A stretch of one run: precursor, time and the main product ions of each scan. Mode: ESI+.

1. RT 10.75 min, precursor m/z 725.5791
146.986:272 184.078:249 185.081:51 186.085:22 337.283:51 339.298:37 502.513:37 520.523:39 542.507:999 543.510:374 544.514:77 666.502:716 666.585:25 667.505:323 668.510:61 725.577:434

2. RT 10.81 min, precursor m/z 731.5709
125.005:25 184.082:999 185.085:48 264.282:29 337.291:101 338.294:39 339.307:73 340.310:29 363.997:23 462.213:25 470.306:35 471.806:41 502.522:27 520.531:38 521.291:146 522.293:35 523.288:68 728.600:23

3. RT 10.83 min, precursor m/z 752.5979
107.089:28 135.127:22 146.988:27 184.082:999 185.086:155 186.089:26 203.190:26 294.331:28 361.291:183 362.294:38 363.308:39 392.311:58 542.517:33 611.569:31 613.582:28 666.521:29 726.600:31 749.652:36

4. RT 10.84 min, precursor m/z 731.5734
104.111:26 184.083:999 185.086:61 337.292:107 338.296:32 339.306:110 340.313:28 392.311:40 462.801:23 502.522:32 520.538:36 521.292:99 522.294:31 523.289:33 524.293:25 669.526:32 687.330:27 728.599:30

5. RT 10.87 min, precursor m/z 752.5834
117.075:22 146.985:42 164.012:24 184.079:999 185.082:151 186.085:37 294.323:42 307.309:67 361.286:182 362.291:31 363.296:42 389.316:28 392.303:84 613.581:27 614.583:30 667.513:24 725.588:23 749.641:25

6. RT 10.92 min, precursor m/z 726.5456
146.978:267 155.011:62 184.070:477 185.075:63 186.074:74 280.259:56 307.289:72 337.267:261 338.271:87 339.282:236 392.283:63 542.481:999 543.484:469 544.485:82 666.469:989 667.473:265 668.479:104 726.548:156

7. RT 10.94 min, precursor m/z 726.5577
146.981:219 184.072:711 185.076:86 186.076:79 307.302:71 337.274:393 338.278:144 339.288:321 340.291:103 390.276:156 392.289:117 542.489:999 543.492:439 589.549:66 666.482:746 667.486:341 668.490:97 726.555:205

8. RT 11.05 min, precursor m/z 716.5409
124.994:37 184.067:999 252.259:194 253.262:59 264.259:973 265.262:179 272.250:36 282.267:137 283.269:48 506.476:76 518.475:238 519.477:76 520.487:58 536.483:144 537.487:61 577.499:42 698.530:57 699.531:37

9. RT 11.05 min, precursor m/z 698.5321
75.100:29 111.112:26 112.083:25 113.082:25 123.109:36 166.057:23 177.919:23 179.177:26 182.962:26 184.066:999 184.171:25 264.260:119 313.263:47 339.276:102 364.246:25 365.108:33 519.465:29 520.488:28

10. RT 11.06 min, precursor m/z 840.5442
124.995:46 146.977:104 184.066:999 185.070:104 207.988:37 304.081:39 376.101:39 569.398:45 577.495:43 579.519:76 655.543:127 656.537:71 657.484:48 658.485:37 693.385:51 752.460:177 753.460:58 837.581:57

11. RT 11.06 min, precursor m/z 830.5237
124.994:23 146.975:133 184.066:999 185.069:56 222.079:25 304.082:28 329.098:23 376.099:29 388.169:36 489.340:24 500.294:30 629.527:27 644.408:34 649.499:22 651.507:100 683.420:36 685.440:36 775.494:54

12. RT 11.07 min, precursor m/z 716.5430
124.995:24 184.067:549 247.233:23 252.259:185 253.263:33 264.259:999 265.262:225 272.247:54 282.269:111 506.474:87 518.475:261 519.477:92 520.488:53 536.484:159 537.487:71 698.534:47 699.533:33

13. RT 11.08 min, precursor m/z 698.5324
121.102:81 165.146:41 184.042:47 184.067:999 252.257:85 253.263:58 264.260:324 265.265:91 279.257:45 313.260:77 318.042:41 337.267:42 339.272:113 364.248:46 518.417:40 518.477:112 561.515:51 622.031:40

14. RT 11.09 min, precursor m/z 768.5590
146.976:291 184.067:999 185.067:56 279.258:49 361.260:62 563.522:96 564.524:49 585.502:61 625.497:40 627.510:49 629.530:128 630.529:45 707.474:41 709.489:397 710.493:138 711.503:89 766.535:84 768.560:243

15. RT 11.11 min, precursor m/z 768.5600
95.082:26 146.975:146 184.066:999 185.070:51 341.294:28 563.520:90 564.522:73 585.497:58 586.501:27 627.509:48 629.527:54 630.529:35 707.472:33 709.489:171 710.488:110 711.500:56 766.523:35 768.557:120

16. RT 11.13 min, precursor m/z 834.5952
146.980:165 184.073:999 185.075:67 186.077:21 629.550:50 651.529:127 652.535:38 653.541:22 775.523:141 776.529:52 777.529:24 834.596:136

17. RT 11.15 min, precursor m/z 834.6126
125.001:21 146.984:156 184.076:999 185.079:62 186.079:24 561.352:24 629.564:41 651.543:122 652.550:27 653.548:27 687.490:24 775.538:85 776.541:47 834.616:127

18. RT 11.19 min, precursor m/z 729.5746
135.116:27 146.980:105 184.070:999 185.073:60 307.294:37 308.288:26 337.268:131 338.274:30 339.285:159 340.287:42 392.285:44 544.498:76 545.501:35 589.540:69 590.547:35 668.488:128 669.492:60 727.559:43

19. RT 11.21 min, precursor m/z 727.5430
124.995:36 146.976:109 149.127:40 184.066:999 307.291:30 337.262:160 338.263:64 339.277:188 340.282:43 361.257:31 542.477:41 543.478:35 544.485:159 545.487:46 589.531:34 668.474:132 669.481:46 727.542:112

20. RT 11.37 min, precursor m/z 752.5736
146.986:104 157.107:25 184.080:999 185.083:125 186.085:69 294.326:47 307.312:29 361.288:153 362.289:30 363.303:121 389.316:26 392.308:41 547.491:28 569.472:84 570.476:26 613.579:40 693.470:49 749.654:35

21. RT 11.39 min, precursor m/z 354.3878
97.104:43 102.098:32 104.115:33 121.116:32 127.997:37 158.159:54 172.092:35 184.081:332 185.085:38 230.150:33 236.077:38 264.280:63 265.275:54 274.230:35 284.306:495 285.308:123 342.060:35 354.387:999

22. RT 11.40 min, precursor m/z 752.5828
125.005:36 135.120:42 146.988:136 184.080:999 185.083:156 186.085:82 294.330:37 307.312:40 361.287:169 362.290:79 363.302:143 364.308:38 392.308:69 393.315:35 547.495:50 569.478:55 693.475:55 749.648:33

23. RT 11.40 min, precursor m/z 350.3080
102.094:94 108.085:91 125.008:112 128.991:114 131.092:92 167.995:100 184.080:999 185.076:100 187.148:103 197.899:91 230.157:100 233.233:98 251.268:105 264.277:503 265.279:155 270.030:128 270.281:94 285.238:103

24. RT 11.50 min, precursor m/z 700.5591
184.070:181 252.263:105 256.259:22 264.264:999 265.267:185 266.272:27 282.274:145 283.277:21 490.492:29 502.488:46 503.491:23 504.501:26 520.497:156 521.502:47 682.548:53 683.552:34

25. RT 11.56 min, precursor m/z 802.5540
146.984:322 184.077:999 185.080:41 186.083:23 313.279:34 478.334:29 487.228:24 597.499:69 598.502:24 619.482:388 620.486:185 621.492:26 743.476:227 744.479:108 745.489:31 802.553:270

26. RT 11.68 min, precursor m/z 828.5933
146.988:446 184.082:999 185.086:54 304.108:49 337.289:47 388.208:41 500.335:39 506.379:36 517.419:42 572.362:49 623.537:91 645.517:464 646.520:270 647.525:49 769.515:295 770.519:155 771.520:50 828.592:361

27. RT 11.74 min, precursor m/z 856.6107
125.002:24 146.986:21 184.079:999 185.081:102 283.029:99 313.283:136 314.287:20 367.294:34 575.517:48 599.520:171 600.522:77 856.607:37

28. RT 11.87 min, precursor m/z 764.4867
95.081:29 105.063:20 119.080:24 124.993:23 145.094:21 146.973:36 184.064:999 185.067:122 239.223:40 313.259:55 354.261:43 583.439:23 623.473:499 624.476:262 625.481:60 709.479:37

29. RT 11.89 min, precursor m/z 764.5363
125.000:37 145.101:25 146.983:29 159.118:20 184.076:999 185.079:87 186.079:23 239.240:31 313.277:42 354.283:27 583.478:25 623.513:408 624.516:210 625.523:56

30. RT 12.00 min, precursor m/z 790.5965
146.989:28 184.083:999 185.086:96 265.266:28 339.307:21 352.301:27 603.569:21 605.581:216 606.587:79 607.583:37 649.552:146 650.558:81

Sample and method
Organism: Homo sapiens
Acquired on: maXis
Material: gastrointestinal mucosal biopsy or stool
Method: organic extract, maXis
Dataset: Human dataset
